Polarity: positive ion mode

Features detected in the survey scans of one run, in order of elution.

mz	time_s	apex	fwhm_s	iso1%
526.6	3877	2.5e5	43	-
491.3	3877	2.5e5	22	-
492.9	3877	2.3e5	19	-
501.6	3877	2.3e5	45	-
519.9	3877	2.3e5	22	-
589.1	3877	2.3e5	26	-
375.2	3877	2.3e5	14	-
476.7	3877	2.2e5	38	-
692.0	3877	1.8e5	51	-
461.5	3879	4.1e5	19	-
721.2	3879	3.4e5	24	-
550.4	3879	3.2e5	41	-
645.0	3879	2.7e5	19	-
612.0	3879	2.7e5	16	-
608.7	3879	2.7e5	38	-
478.6	3879	2.6e5	13	-
758.4	3879	2.4e5	49	-
523.3	3879	2.3e5	42	-
525.2	3879	2.3e5	29	-
511.8	3879	2.3e5	29	-
495.8	3879	2.1e5	52	-
454.7	3879	2.1e5	29	-
494.6	3879	2.0e5	40	-
484.7	3879	2.0e5	27	-
465.3	3879	1.9e5	38	-
605.7	3882	3.3e5	35	-
460.4	3882	3.3e5	38	-
593.1	3882	3.1e5	18	-
743.2	3882	2.8e5	30	63
663.2	3882	2.8e5	16	-
628.1	3882	2.6e5	38	-
552.3	3882	2.2e5	13	-
607.1	3882	2.2e5	32	-
571.8	3882	2.1e5	44	-
748.1	3882	2.0e5	18	-
754.8	3882	2.0e5	27	-
601.5	3885	3.9e5	18	-
474.9	3885	2.8e5	41	-
667.9	3885	2.7e5	40	-
557.1	3885	2.6e5	10	-
